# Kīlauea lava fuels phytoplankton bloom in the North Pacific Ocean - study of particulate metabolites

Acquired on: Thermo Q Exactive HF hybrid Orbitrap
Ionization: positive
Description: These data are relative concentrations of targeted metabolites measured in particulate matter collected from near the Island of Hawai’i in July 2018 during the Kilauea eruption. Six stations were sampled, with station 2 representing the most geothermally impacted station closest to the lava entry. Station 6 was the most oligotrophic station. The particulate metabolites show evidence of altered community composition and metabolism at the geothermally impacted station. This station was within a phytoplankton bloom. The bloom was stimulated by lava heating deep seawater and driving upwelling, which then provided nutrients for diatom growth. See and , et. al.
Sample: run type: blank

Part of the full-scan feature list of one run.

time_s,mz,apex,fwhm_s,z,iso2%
40,762.445,5.1e5,2,-,-
40,648.525,5.1e5,2,-,-
40,830.433,5.0e5,2,-,-
40,818.407,5.0e5,2,-,-
40,758.452,5.0e5,2,-,-
40,826.439,5.0e5,2,-,-
40,712.518,4.8e5,2,-,-
40,456.711,4.6e5,5,-,-
40,598.598,4.6e5,2,-,-
40,407.748,4.5e5,2,-,-
40,876.365,4.5e5,1,-,-
40,656.513,4.4e5,2,-,-
40,650.522,4.2e5,2,-,-
40,656.557,3.8e5,2,-,-
40,474.649,3.3e5,2,-,-
40,378.747,3.2e5,3,-,-
40,334.747,6.4e5,2,-,-
40,738.459,6.2e5,2,-,-
40,661.519,6.1e5,1,-,-
40,438.685,6.0e5,2,-,-
40,844.393,5.9e5,1,-,-
40,202.856,5.7e5,2,-,-
40,767.507,5.2e5,1,-,-
40,276.789,4.9e5,2,-,-
40,856.373,4.1e5,1,-,-
40,262.812,3.6e5,1,-,-
40,514.669,3.2e5,2,-,-
40,112.896,6.7e5,2,-,-
40,510.621,6.2e5,1,-,-
40,794.423,6.1e5,2,-,-
40,802.410,6.0e5,2,-,-
40,678.504,5.4e5,2,-,-
40,452.662,5.3e5,2,-,-
40,790.430,5.2e5,1,-,-
40,98.920,4.3e5,2,-,-
40,154.880,3.5e5,1,-,-
40,854.377,3.4e5,1,-,-
41,612.604,6.4e5,2,-,-
41,850.429,6.0e5,2,-,-
41,788.476,5.9e5,2,-,-
41,572.615,5.4e5,3,-,-
41,460.694,3.9e5,1,-,-
41,342.779,6.2e5,2,-,-
41,126.895,6.0e5,2,-,-
41,486.719,5.6e5,3,-,-
41,165.089,5.6e5,4,-,-
41,622.633,5.3e5,1,-,-
41,151.073,5.3e5,4,-,-
41,632.570,5.2e5,2,-,-
41,454.702,5.2e5,2,-,-
41,446.717,4.9e5,2,-,-
41,124.897,4.7e5,2,-,-
41,250.051,4.3e5,4,-,-
41,300.771,3.9e5,2,-,-
41,544.677,3.7e5,1,-,-
41,179.068,3.6e5,3,-,-
41,602.636,3.1e5,1,-,-
41,193.120,2.7e5,2,-,-
41,167.068,2.6e5,2,-,-
41,111.092,2.5e5,3,-,-
41,245.078,6.4e5,3,-,-
41,278.893,6.1e5,1,-,-
41,150.932,5.9e5,2,-,-
41,368.804,4.6e5,2,-,-
41,185.115,4.5e5,2,-,-
41,444.737,3.5e5,2,-,-
41,179.104,3.3e5,4,-,-
41,113.108,3.1e5,2,-,-
41,193.084,3.0e5,2,-,-
41,181.083,2.9e5,3,-,-
41,350.822,2.8e5,2,-,-
41,157.047,2.7e5,2,-,-
42,290.866,5.5e5,3,-,-
42,157.084,4.7e5,2,-,-
42,445.133,4.6e5,2,-,-
42,348.825,4.6e5,2,-,-
42,232.908,4.1e5,2,-,-
42,406.784,3.7e5,2,-,-
42,171.099,3.0e5,2,-,-
42,93.074,6.6e5,2,-,-
42,106.087,5.0e5,1,-,-
42,365.106,5.0e5,3,-,-
42,409.786,4.7e5,1,-,-
42,349.830,4.4e5,1,-,-
42,233.913,4.2e5,1,-,-
42,351.827,3.9e5,1,-,-
42,517.672,5.9e5,1,-,-
42,225.881,5.8e5,2,-,-
42,343.796,5.8e5,1,-,-
42,165.925,5.5e5,2,-,-
42,493.063,5.3e5,2,-,-
42,437.102,5.1e5,2,-,-
42,455.719,5.1e5,1,-,-
42,398.752,4.8e5,5,-,-
42,575.631,4.7e5,1,-,-
42,396.755,4.7e5,5,-,-
42,285.837,4.6e5,1,-,-
42,90.092,4.1e5,2,-,-
42,573.634,4.1e5,1,-,-
42,551.022,3.9e5,2,-,-
42,134.118,3.6e5,4,-,-
42,553.019,3.4e5,2,-,-
42,461.710,3.3e5,1,-,-
42,514.670,3.3e5,2,-,-
42,495.060,3.1e5,2,-,-
42,130.086,3.1e5,2,-,-
42,458.708,2.9e5,3,-,-
42,516.667,2.6e5,2,-,-
42,105.104,2.6e5,1,-,-
42,148.097,2.3e5,2,-,-
42,403.751,2.3e5,1,-,-
42,777.488,2.3e5,1,-,-
42,610.978,2.1e5,1,-,-
42,434.101,2.0e5,2,-,-
42,572.629,1.9e5,2,-,-
42,111.056,1.5e5,2,-,-
43,122.060,4.3e5,5,-,-
43,121.102,4.2e5,2,-,-
43,93.022,4.1e5,4,-,-
43,124.087,3.7e5,4,-,-
43,115.076,3.0e5,15,-,-
43,148.114,2.8e5,2,-,-
43,454.714,2.7e5,2,-,-
43,108.045,2.6e5,9,-,-
43,209.584,2.4e5,3,-,-
43,115.087,2.3e5,2,-,-
43,231.875,2.2e5,5,-,-
43,168.025,2.0e5,2,-,-
43,136.022,1.9e5,5,-,-
43,370.716,1.6e5,2,-,-
43,194.878,1.6e5,4,-,-
43,486.633,1.6e5,2,-,-
43,159.936,1.5e5,3,-,-
43,252.837,1.4e5,3,-,-
43,236.149,3.0e5,3,-,-
43,307.857,2.4e5,2,-,-
43,252.801,2.2e5,3,-,-
43,365.816,2.0e5,2,-,-
43,214.943,1.6e5,5,-,-
43,184.003,1.5e5,4,-,-
43,99.092,1.5e5,2,-,-
43,422.683,1.3e5,2,-,-
43,141.113,1.2e5,1,-,-
43,439.117,1.1e5,2,-,-
43,250.840,1.1e5,2,-,-
43,99.056,5.2e5,28,-,-
43,129.091,3.5e5,14,-,-
43,113.071,3.4e5,3,-,-
43,94.006,3.3e5,7,-,-
43,111.081,2.5e5,27,-,-
43,99.081,1.9e5,16,-,-
43,113.096,1.9e5,15,-,-
43,249.898,1.8e5,2,-,-
43,112.051,1.7e5,2,-,-
43,161.030,1.6e5,2,-,-
43,346.888,1.0e5,3,-,-
43,296.812,8.8e4,2,-,-
43,143.082,4.0e5,3,-,-
43,101.060,3.4e5,18,-,-
43,166.916,2.7e5,4,-,-
43,187.108,1.9e5,3,-,-
43,136.001,1.9e5,5,-,-
43,114.067,1.8e5,2,-,-
43,142.007,1.4e5,5,-,-
43,177.946,1.3e5,4,-,-
43,338.857,1.2e5,2,-,-
43,120.022,1.0e5,6,-,-
43,386.787,1.0e5,3,-,-
43,274.122,9.4e4,2,-,-
44,224.876,5.8e5,5,-,-
44,180.894,3.6e5,5,-,-
44,228.924,3.1e5,4,-,-
44,372.191,3.1e5,3,-,-
44,278.901,3.0e5,4,-,-
44,336.860,2.1e5,4,-,-
44,175.913,1.8e5,5,-,-
44,157.097,1.7e5,3,-,-
44,95.061,1.7e5,3,-,-
44,161.129,1.0e5,2,-,-
44,184.064,9.6e4,2,-,-
44,400.767,9.0e4,2,-,-
44,444.745,8.0e4,2,-,-
44,284.850,2.0e5,5,-,-
44,254.987,1.5e5,4,-,-
44,270.869,1.2e5,4,-,-
44,244.958,1.0e5,4,-,-
44,246.955,1.0e5,4,-,-
44,137.998,7.9e4,5,-,-
44,214.070,7.4e4,2,-,-
44,286.847,6.6e4,3,-,-
44,125.130,6.5e5,2,-,-
44,251.940,3.6e5,4,-,-
44,185.159,3.3e5,2,-,-
44,116.082,3.0e5,3,-,-
44,268.872,2.7e5,4,-,-
44,229.958,2.0e5,6,-,-
44,364.811,1.4e5,3,-,-
44,112.007,1.2e5,5,-,-
44,170.970,1.2e5,2,-,-
44,270.964,1.2e5,5,-,-
